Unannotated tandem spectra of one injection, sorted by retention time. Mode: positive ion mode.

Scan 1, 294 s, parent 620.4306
#mass/charge	Intensity
620.4323	100
452.2437	48
444.3268	16
287.1411	15
400.3000	12
451.2354	10
488.3539	9
243.1162	9
453.2466	8
443.3176	8
434.2356	8
133.0830	6
272.1493	6
288.1438	6
401.2962	5
171.0623	4
539.9963	4
244.1192	3

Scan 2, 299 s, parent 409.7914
#mass/charge	Intensity
348.2689	100
362.2886	91
89.0585	79
290.7211	73
388.3430	54
287.1456	52
242.1989	46
264.1714	46
360.3135	46
133.0913	45
365.7639	43
226.2473	41
387.7759	40
304.2560	39
392.2993	38
260.2167	38
407.7607	38
268.7080	37

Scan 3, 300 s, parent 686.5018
#mass/charge	Intensity
686.5017	100
177.1110	23
584.2864	9
193.0506	9
297.1898	8
357.1964	8
155.0958	8
206.0588	8
297.1567	8
218.1389	7
207.0570	7
262.1671	7
509.2875	7
110.0338	7
198.0835	7
684.3727	7
191.0686	7
176.1156	7

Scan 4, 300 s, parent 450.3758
#mass/charge	Intensity
450.3758	100
407.3271	91
212.2365	54
187.1463	47
247.1706	37
201.1642	33
235.1685	32
261.1873	31
215.1784	31
189.1650	26
191.1766	23
191.1419	21
159.1183	20
109.0983	18
199.1508	17
213.1603	17
219.1731	17
409.3506	16

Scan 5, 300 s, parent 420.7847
#mass/charge	Intensity
420.7855	100
133.0840	16
414.2731	9
368.7625	9
231.0971	8
220.1528	8
235.1371	8
403.2849	8
347.1596	7
197.1335	7
155.1068	7
194.1986	7
409.8091	7
303.2267	7
362.2927	6
100.0785	6
206.1371	6
308.2097	6

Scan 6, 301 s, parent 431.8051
#mass/charge	Intensity
228.1172	100
272.2577	34
129.0939	29
415.2033	29
335.1349	24
336.8289	22
232.1746	21
319.2638	21
353.2488	21
262.2017	21
253.0331	20
147.1152	19
117.0904	19
330.6836	19
226.0980	18
143.1329	18
242.2129	18
84.0435	18

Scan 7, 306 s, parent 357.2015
#mass/charge	Intensity
357.1970	100
109.0799	36
355.1854	34
101.0936	34
249.2346	33
187.0361	26
259.0887	26
249.1622	26
159.1136	26
355.2695	25
236.0499	23
274.2117	23
300.0829	23
275.2249	21
355.3152	19
219.1561	18
321.2234	16
311.1929	9

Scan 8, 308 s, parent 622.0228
#mass/charge	Intensity
622.0294	100
477.9867	6
89.0604	5
133.0836	5
326.1401	4
289.9401	4
309.9518	4
243.1283	4
609.0494	3
501.3170	3
149.0273	3
207.9882	3
619.3802	3
242.2444	3
540.8874	3
419.1964	3
219.1375	3
246.9291	3

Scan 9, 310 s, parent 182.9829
#mass/charge	Intensity
141.9579	100
97.9683	79
167.0804	36
117.0523	32
98.9698	26
101.9487	24
159.9711	21
141.9895	20
116.9724	19
138.0998	12

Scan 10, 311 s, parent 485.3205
#mass/charge	Intensity
485.3228	100
167.0831	15
440.3195	14
362.3282	14
367.2592	13
177.0851	12
455.3161	12
467.3057	12
409.2678	12
279.1667	11
245.1515	11
201.0869	10
397.0644	10
297.0094	10
217.1569	9
450.2886	9
197.1452	9
228.1192	9

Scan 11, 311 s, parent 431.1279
#mass/charge	Intensity
221.0786	100
177.0500	38
237.0697	35
413.1111	32
228.1202	25
193.0488	21
386.0929	19
387.1052	17
162.1237	17
221.0521	16
385.0868	16
306.2327	15
228.1433	15
175.1525	14
415.2217	14
222.0844	14
238.0726	13
382.2934	13

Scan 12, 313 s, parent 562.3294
#mass/charge	Intensity
228.1197	100
357.2045	73
359.2208	61
133.0876	51
178.1165	38
415.2058	34
543.3145	26
229.1211	26
253.1461	25
141.0507	23
560.3640	23
161.1200	23
318.1527	23
129.0925	21
545.2936	21
372.1694	21
398.2295	20
219.1246	19

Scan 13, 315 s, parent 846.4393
#mass/charge	Intensity
415.2119	100
432.2362	44
416.2137	41
119.0850	33
437.1945	21
433.2418	19
281.1333	11
135.0829	8
807.9780	7
844.5947	6
295.1163	6
310.2318	6
228.1180	5
323.8492	5
147.0653	5
166.0862	5
133.0869	4
282.1998	4

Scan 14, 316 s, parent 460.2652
#mass/charge	Intensity
119.0856	100
415.2029	45
362.3198	25
407.2808	20
215.1176	20
125.0938	18
152.0816	17
241.1764	15
375.1830	15
449.2768	15
421.8629	14
135.0804	13
384.3010	13
263.1532	13
212.2388	13
365.2149	12
301.0269	12
442.2780	11

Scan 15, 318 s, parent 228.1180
#mass/charge	Intensity
228.1201	100
193.1562	14
143.0864	12
219.1690	12
200.9670	12
186.9781	10
115.0318	6

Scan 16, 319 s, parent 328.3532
#mass/charge	Intensity
328.3549	100
268.2625	21
179.1120	3
299.1623	3
326.3420	3
301.9831	3
107.0852	3
268.2287	2
260.1230	2
289.1028	2
282.1559	2
281.9107	2
326.1802	2
269.2841	2
213.1270	1
306.0883	1

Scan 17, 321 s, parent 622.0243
#mass/charge	Intensity
622.0289	100
540.0136	13
619.3531	7
619.4167	7
329.9495	6
331.9536	6
217.1023	6
618.4122	6
267.9357	5
301.1751	5
352.9437	5
290.9294	5
227.0426	4
243.1457	4
343.1877	4
353.9634	4
411.9885	4
103.0784	4

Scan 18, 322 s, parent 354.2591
#mass/charge	Intensity
354.2583	100
273.2178	10
335.2202	9
179.1066	8
271.2019	6
307.2222	4
319.2287	4
331.2949	3
289.2188	3
274.2277	3
177.1249	3
209.1192	3
217.1501	3
149.0592	2
301.2130	2
151.0781	2
213.1606	2
337.2375	2

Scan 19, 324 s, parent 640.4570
#mass/charge	Intensity
446.3458	100
402.3188	100
640.4644	64
490.3724	63
358.2947	36
534.3945	18
403.3207	18
447.3606	17
596.4359	16
314.2715	13
315.2643	13
359.2963	11
578.4288	11
177.1154	11
458.2958	10
220.1488	9
117.0890	8
149.0257	8

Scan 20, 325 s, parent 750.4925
#mass/charge	Intensity
750.4995	100
747.4798	6
177.1084	4
748.4631	3
315.1431	3
707.6404	3
447.3531	3
316.2461	3
748.5449	3
536.4100	3
283.1559	3
273.2153	3
89.0600	3
349.1766	3
446.3432	3
305.1692	2
541.2318	2
612.3232	2

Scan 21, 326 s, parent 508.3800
#mass/charge	Intensity
226.2160	100
508.3803	44
227.2169	13
471.3453	9
429.3364	9
333.1581	7
228.1198	7
133.0849	6
505.3042	5
103.0788	5
453.1861	5
191.1338	5
473.3287	5
187.1529	5
417.2747	5
253.1733	5
306.2082	5
251.1606	5

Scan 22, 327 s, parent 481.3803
#mass/charge	Intensity
464.3611	100
226.2173	95
465.3647	64
227.2164	29
479.3297	14
209.0854	14
282.2024	10
403.1801	10
294.1816	9
143.1079	9
240.1394	9
335.1956	9
319.2231	8
283.1983	8
258.2270	8
439.0465	8
248.0367	8
415.3188	7

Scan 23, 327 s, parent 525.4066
#mass/charge	Intensity
226.2148	100
508.3828	58
227.2159	37
509.3746	23
177.1117	20
133.0833	19
228.1276	13
498.7447	12
208.1268	12
445.5119	11
494.2539	10
147.0956	10
261.0994	10
206.1413	10
230.1915	10
293.1904	10
259.2047	9
187.2237	9

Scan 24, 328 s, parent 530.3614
#mass/charge	Intensity
530.3646	100
325.1803	62
228.1192	54
174.0724	49
177.1105	48
322.2744	35
83.0485	34
131.0690	34
350.6637	33
133.0825	33
324.2804	32
162.1256	28
194.1189	27
326.2877	27
527.8316	27
419.2413	26
95.0464	26
224.1727	26

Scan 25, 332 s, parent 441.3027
#mass/charge	Intensity
295.2410	100
187.1516	99
177.1077	90
251.1451	87
213.1625	86
338.6847	86
263.0944	85
395.2950	85
425.3078	85
297.1465	75
193.1570	66
401.1352	65
421.3057	64
91.0518	63
248.1691	61
201.1628	60
253.1959	59
171.0278	59

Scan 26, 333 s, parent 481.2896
#mass/charge	Intensity
481.2924	100
191.1278	61
419.1820	41
478.4065	41
467.3527	37
161.1103	28
454.1469	28
226.2206	28
237.1313	28
229.1643	27
447.3498	27
400.2145	25
479.2988	25
211.1449	24
281.0500	24
227.1990	23
101.0868	23
355.0698	21

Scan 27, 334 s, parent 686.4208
#mass/charge	Intensity
228.1203	100
339.1957	35
175.1004	31
684.4913	29
367.2448	24
483.5839	22
371.1902	21
651.3885	21
666.4781	20
123.1153	20
382.2563	20
369.2281	19
365.0273	18
133.0865	17
258.1149	17
243.1759	16
666.2812	16
668.4615	15

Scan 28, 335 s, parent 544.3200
#mass/charge	Intensity
228.1207	100
229.1184	17
147.1008	11
542.3315	9
542.3716	7
226.1183	7
101.0570	6
319.2265	6
433.4867	6
501.7143	6
145.0826	5
213.1686	5
321.1316	5
501.3741	5
161.1091	5
193.0487	4
327.2466	4
247.0846	4

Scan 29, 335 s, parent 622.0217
#mass/charge	Intensity
622.0301	100
619.4210	17
307.1595	10
618.4180	9
477.9873	8
89.0578	7
329.9502	7
620.3632	6
393.9719	6
620.4070	6
267.9445	6
253.1971	5
352.9391	5
540.0065	5
352.2377	5
101.0636	5
292.9281	5
216.1044	5

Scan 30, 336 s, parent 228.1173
#mass/charge	Intensity
228.1193	100
109.1010	17
211.1672	13
175.1405	11
186.9593	10
135.1198	9
139.1165	9
209.1137	6
205.8873	6
225.7835	2
187.2300	2

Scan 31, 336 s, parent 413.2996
#mass/charge	Intensity
413.3015	100
395.2940	60
411.2950	41
230.1502	39
202.1732	36
320.2643	35
266.2576	34
307.1626	33
131.0680	32
394.7208	31
119.0707	29
95.0897	28
247.1804	27
109.1031	27
373.1498	27
243.1275	26
335.1626	26
157.0973	24

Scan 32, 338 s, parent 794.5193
#mass/charge	Intensity
794.5239	100
790.4822	3
773.5447	3
705.8218	2
461.1486	2
271.0207	2
296.1939	2
394.1636	2
791.4218	2
598.2803	2
408.1501	2
757.3818	2
662.4327	2
374.3307	2
380.2842	2
407.9309	2
350.1834	2
448.3511	2

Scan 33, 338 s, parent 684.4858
#mass/charge	Intensity
684.4864	100
490.3710	33
402.3180	32
446.3496	31
403.3228	24
358.2939	23
640.4664	19
534.4003	18
447.3514	11
491.3816	10
235.1419	9
246.1515	7
87.0486	7
578.4086	7
635.4005	7
115.1141	6
249.0715	6
139.0748	6

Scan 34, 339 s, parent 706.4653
#mass/charge	Intensity
706.4713	100
161.1229	5
287.0669	4
95.0212	4
477.2472	4
704.5068	3
304.3080	3
523.0836	3
247.1640	3
660.3633	3
704.9031	3
134.0653	3
649.9542	3
228.1156	3
337.2378	3
447.3358	3
529.3688	3
254.2445	3

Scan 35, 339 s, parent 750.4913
#mass/charge	Intensity
750.4947	100
186.0876	11
437.2414	10
748.5421	10
304.2968	9
215.0716	9
485.0932	8
277.0727	8
300.2851	8
545.2675	8
220.0792	8
400.1347	7
177.1143	7
747.4579	7
393.1577	7
483.9564	7
555.2534	7
171.1649	7

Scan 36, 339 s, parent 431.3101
#mass/charge	Intensity
228.1174	100
155.0683	28
414.3046	28
319.0166	28
231.1760	22
413.3012	22
395.3093	21
123.1073	21
177.1054	21
239.2174	20
130.0667	20
281.1445	19
303.2223	19
404.4017	19
429.2215	18
111.0447	18
141.1240	18
378.2828	18

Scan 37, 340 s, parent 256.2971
#mass/charge	Intensity
256.2980	100
240.2690	1

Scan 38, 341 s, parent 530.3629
#mass/charge	Intensity
530.3614	100
228.1174	10
133.0867	8
260.1585	6
511.3816	6
218.1249	6
528.4183	5
169.1190	5
251.1698	4
528.3021	4
510.3802	4
454.3748	4
217.1151	4
482.3445	4
213.1200	4
316.2746	4
528.1591	3
513.3380	3

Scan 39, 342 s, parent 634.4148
#mass/charge	Intensity
319.2260	100
315.1949	16
320.2302	16
316.1963	10
317.2045	6
273.2192	6
187.1097	3
321.2328	2
188.1164	2
191.1422	2
318.2087	2
255.2119	1
203.1399	1

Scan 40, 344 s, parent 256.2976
#mass/charge	Intensity
256.2954	100
194.0382	9
93.0675	8
237.2186	8
103.0733	7
201.1591	7
195.1435	6
161.1323	4
129.0957	4
239.1695	4

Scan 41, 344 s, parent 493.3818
#mass/charge	Intensity
493.3852	100
450.3727	43
133.0883	31
255.2430	31
212.2377	25
373.2067	23
451.3754	22
341.2789	13
187.1461	13
91.0799	12
287.1752	12
147.1118	11
449.3784	11
474.3405	10
175.0918	10
491.3470	9
206.1145	9
241.1387	9

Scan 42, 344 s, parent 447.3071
#mass/charge	Intensity
445.3052	100
406.3461	86
429.3045	66
411.2819	55
229.1583	53
447.3055	46
121.1005	44
413.3105	44
299.1956	43
239.1579	42
385.1547	37
252.2313	36
181.1049	34
145.0956	34
342.1772	34
331.2688	33
404.1738	33
389.2635	32

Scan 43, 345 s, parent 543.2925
#mass/charge	Intensity
228.1173	100
341.1996	27
191.1280	25
369.1578	25
472.3477	24
543.2989	24
256.1763	22
303.7040	20
335.2243	19
415.1920	19
175.0597	19
307.2197	19
157.1196	18
501.3687	18
241.2097	17
224.0928	17
487.3114	16
320.2265	16

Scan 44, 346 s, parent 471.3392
#mass/charge	Intensity
471.3364	100
428.3354	13
187.1450	10
469.2982	10
455.3193	10
188.1509	9
177.1090	9
145.1226	9
398.2265	8
216.1179	8
219.1203	8
133.0887	7
313.1845	7
425.3196	7
309.8592	7
149.1380	7
367.0215	7
434.1772	6

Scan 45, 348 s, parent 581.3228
#mass/charge	Intensity
581.3242	100
346.1623	15
321.2052	12
578.0059	11
498.4155	10
99.1152	10
209.1406	10
324.1379	10
503.3378	10
495.2066	9
228.1164	9
259.1138	9
319.1835	9
403.7383	9
544.2483	9
151.0309	9
133.0910	9
215.0988	9

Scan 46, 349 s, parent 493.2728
#mass/charge	Intensity
493.2774	100
103.0731	14
474.3398	12
259.1142	10
452.1776	10
367.1492	10
254.2386	9
429.2403	9
255.1729	9
441.3043	9
426.1508	8
212.2121	8
95.0866	8
125.0619	8
193.1458	8
221.1414	8
411.1252	8
311.0692	7

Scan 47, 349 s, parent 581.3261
#mass/charge	Intensity
581.3296	100
262.1496	9
147.1006	9
505.2832	9
247.1369	9
347.1697	8
157.0658	8
158.0328	8
317.1962	8
177.1138	7
163.0838	6
341.2088	6
89.0579	6
171.0575	6
343.1764	6
117.0926	6
194.1385	6
341.2310	6

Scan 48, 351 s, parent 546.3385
#mass/charge	Intensity
228.1187	100
229.1191	11
543.4313	6
89.0706	5
226.1070	5
468.3811	3
133.0867	3
298.1630	3
127.1517	3
542.2222	3
319.2212	3
472.3659	3
174.1252	3
233.1329	3
543.3392	2
225.0884	2
321.2375	2
185.9819	2

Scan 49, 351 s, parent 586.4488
#mass/charge	Intensity
586.4515	100
319.2228	77
133.0829	30
569.4343	26
363.1893	24
525.2769	20
297.2201	20
269.1613	19
175.1287	18
163.1429	18
171.0983	17
251.1641	16
191.0850	16
268.2274	15
550.3354	15
574.8730	15
516.3831	15
327.2034	14

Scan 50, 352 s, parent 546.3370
#mass/charge	Intensity
228.1179	100
543.4272	13
229.1187	8
488.2229	8
177.1087	7
456.2883	6
133.0856	6
502.3245	6
503.3278	6
147.1033	5
256.1737	5
90.0613	5
544.4313	5
115.0744	4
130.0818	4
306.1434	4
540.3394	4
540.8669	4

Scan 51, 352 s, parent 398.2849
#mass/charge	Intensity
398.2863	100
319.2886	16
239.1486	13
379.3141	12
341.2109	8
151.0959	7
222.0608	4
355.0632	4
317.1559	4
361.1870	4
169.1199	3
396.2144	3
315.1927	3
175.1475	3
261.1837	3
333.2020	3
178.0733	3
296.2908	3

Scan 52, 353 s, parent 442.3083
#mass/charge	Intensity
442.3124	100
363.3028	16
423.3663	16
195.1176	13
187.1492	12
93.0697	10
425.3474	10
255.2147	9
204.0684	9
107.0831	9
175.1444	9
95.0872	8
418.1998	8
264.1528	7
403.1538	7
427.3438	7
89.0819	7
172.0585	7

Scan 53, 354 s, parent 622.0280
#mass/charge	Intensity
622.0268	100
619.3083	56
620.3096	28
619.4231	23
540.0145	13
620.4278	11
477.9987	9
393.9633	8
619.2430	7
500.3627	6
618.4114	6
201.1203	5
323.2042	5
144.0775	4
425.2057	4
226.9091	4
407.2162	4
333.9376	4

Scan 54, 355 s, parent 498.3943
#mass/charge	Intensity
498.3967	100
481.3723	31
177.1110	25
229.2115	25
188.0997	24
223.1455	21
228.1167	16
177.0957	15
305.1797	15
481.2629	14
221.1607	14
409.3050	14
495.2626	13
281.0802	13
97.0704	12
117.0878	12
133.1093	12
403.2221	12

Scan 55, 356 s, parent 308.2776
#mass/charge	Intensity
151.0960	100
291.2467	44
133.0876	8
250.0362	7
306.3078	7
137.1277	6
268.3023	6
291.3053	6
167.1057	6
121.0629	6
289.2118	6
260.0558	5
177.1612	5
134.0874	5
162.0703	5
107.0665	5
188.1210	5
292.3058	5

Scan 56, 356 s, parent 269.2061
#mass/charge	Intensity
269.2080	100
171.1390	28
125.0975	26
81.0717	21
133.1074	20
233.2249	19
158.9899	16
267.1688	15
243.1240	13
187.0986	10

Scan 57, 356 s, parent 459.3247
#mass/charge	Intensity
459.3294	100
457.2110	6
103.0803	5
450.3022	5
131.0681	5
217.1017	5
85.1052	5
381.3396	5
177.1101	5
341.2088	4
456.3399	4
177.1619	4
319.2833	4
334.3344	4
105.0724	4
140.0824	4
240.2266	4
232.1225	4

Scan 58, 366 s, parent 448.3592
#mass/charge	Intensity
254.2484	100
448.3630	35
255.2516	19
426.7690	6
177.1094	6
80.0528	5
273.2119	5
283.1487	5
319.2207	5
337.9973	5
386.7440	4
403.1562	4
428.1356	4
301.2194	4
256.2573	4
345.2323	4
240.2282	4
405.3104	4

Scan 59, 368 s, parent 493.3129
#mass/charge	Intensity
493.3132	100
254.2483	37
451.1961	16
215.1984	14
229.2232	13
446.2783	13
205.1558	13
327.2269	11
158.0935	11
283.1938	10
415.2787	10
468.0234	9
491.3312	9
101.0950	9
177.1052	9
371.2598	8
182.0916	8
322.1069	8

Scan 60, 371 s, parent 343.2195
#mass/charge	Intensity
343.2242	100
325.2142	69
326.2175	15
341.2039	15
155.1081	5
131.1019	5
130.1232	5
267.1789	5
296.3010	4
341.3648	4
341.2580	4
284.1307	4
328.1903	4
211.1087	4
226.2039	4
303.2346	3
285.2101	1
325.3260	1

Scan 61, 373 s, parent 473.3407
#mass/charge	Intensity
473.3439	100
377.3289	14
133.0848	6
89.0564	5
471.3094	4
228.2015	4
464.3181	3
90.0647	3
103.0736	2
161.1341	2
233.1859	2
375.2509	2
439.3083	2
352.2782	2
115.0539	2
163.0187	2
225.0990	2
470.3414	2

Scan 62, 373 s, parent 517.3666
#mass/charge	Intensity
517.3702	100
227.1985	19
421.3497	10
438.3756	9
514.3625	5
177.1125	4
209.1127	3
439.3793	2
514.4170	2
328.1552	2
353.2227	2
515.3606	2
268.2737	2
149.0940	2
101.0589	2
460.2466	2
146.0938	2
177.1320	2

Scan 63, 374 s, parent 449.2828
#mass/charge	Intensity
449.2877	100
103.0770	19
386.2242	13
127.1448	13
171.1665	11
254.2468	11
100.1115	11
244.1750	11
185.1909	10
418.2187	10
101.0597	10
442.8011	9
215.2002	9
283.0049	9
307.2637	9
137.1364	9
303.2346	9
403.1852	9

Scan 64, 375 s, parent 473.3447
#mass/charge	Intensity
473.3436	100
227.1997	34
455.3535	13
133.0862	6
471.3069	6
377.3246	6
471.3412	6
438.3510	4
456.3532	4
235.1670	3
228.2021	3
437.3392	3
221.1918	3
133.1047	3
119.0844	3
277.2141	3
89.0622	3
373.2278	2

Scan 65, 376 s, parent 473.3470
#mass/charge	Intensity
473.3445	100
227.2012	17
455.3481	6
471.3265	4
195.1228	4
377.3159	4
437.3475	4
471.3639	3
159.1154	3
175.1403	3
87.0610	3
219.2061	2
85.1037	2
111.0780	2
420.3365	2
440.3531	2
237.0436	2
221.1844	2

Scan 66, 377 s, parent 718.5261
#mass/charge	Intensity
619.4379	100
718.5292	36
620.4379	23
133.0848	11
601.4316	10
641.4741	8
471.7792	6
178.1167	6
141.1765	5
209.1294	5
399.2185	5
267.1790	5
621.4413	5
108.0865	5
715.3630	5
435.2120	5
119.0665	4
291.2198	4

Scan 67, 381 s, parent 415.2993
#mass/charge	Intensity
415.3003	100
413.2487	10
397.3072	2
409.2472	1
161.0605	1
395.2658	1
200.0120	1
355.2480	1
85.1041	1
398.3292	1
177.1430	1
161.1143	1
125.1295	1
259.1137	1
396.4085	1
292.0536	1
394.7236	1
407.2954	1

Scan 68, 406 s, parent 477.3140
#mass/charge	Intensity
477.3147	100
475.3040	58
475.8056	13
89.0585	6
359.2891	4
283.1805	4
243.1543	3
177.1716	3
240.2213	3
174.9952	3
309.1895	3
255.2236	2
178.1127	2
148.1038	2
273.1277	2
362.7512	2
235.1911	2
186.0923	2

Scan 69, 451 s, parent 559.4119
#mass/charge	Intensity
559.4158	100
229.2115	4
147.1001	3
133.0857	3
89.0600	2
205.1342	2
274.2467	2
399.7611	2
320.1265	2
87.0803	2
541.4574	2
85.1018	2
556.8316	2
247.1551	2
351.2624	2
302.2248	2
127.0759	1
445.2773	1

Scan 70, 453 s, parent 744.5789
#mass/charge	Intensity
744.5817	100
177.1101	20
243.2347	16
286.0776	13
228.1169	12
257.2415	12
205.1433	11
287.2555	11
283.2579	10
133.0839	10
129.0939	10
741.5715	10
175.1313	8
131.1059	8
230.2169	7
741.4321	7
243.1595	6
127.1488	6

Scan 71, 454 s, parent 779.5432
#mass/charge	Intensity
779.5469	100
777.5299	3
776.5925	2
561.8820	1
365.3016	1
751.4985	1
628.8722	1
699.4052	1
508.0243	1
449.2811	1
259.2238	1
323.3100	1
539.3595	1
714.9824	1
459.2720	1
693.9846	1
165.1198	1
297.0696	1

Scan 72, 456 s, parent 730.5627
#mass/charge	Intensity
730.5676	100
133.0860	14
177.1102	13
713.5348	12
728.5106	9
397.2380	7
333.2215	7
728.0051	7
155.1839	7
657.4302	7
700.9751	7
500.3920	7
636.0482	6
169.1910	6
728.5836	6
347.0161	6
315.1596	6
203.1619	5

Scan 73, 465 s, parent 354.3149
#mass/charge	Intensity
331.3017	100
354.3165	90
332.3057	17
99.0613	12
113.0799	10
101.0432	9
315.2997	8
119.0866	8
131.0949	8
313.2920	8
352.3472	8
295.2785	6
229.1181	6
228.1153	6
296.2836	6
319.3043	6
118.0325	5
168.1820	5

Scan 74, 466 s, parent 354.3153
#mass/charge	Intensity
354.3167	100
331.3020	45
113.0758	22
332.3005	18
135.0811	12
99.0619	12
97.1009	11
104.0564	7
97.0486	7
310.3457	7
141.1103	6
100.0605	6
295.2864	6
136.0857	5
116.0632	5
222.2274	5
101.0334	5
139.0947	4

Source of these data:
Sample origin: Homo sapiens
Mass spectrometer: maXis
Preparation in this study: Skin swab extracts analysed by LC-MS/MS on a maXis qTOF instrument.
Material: skin swab extract
Dataset: skin swabs
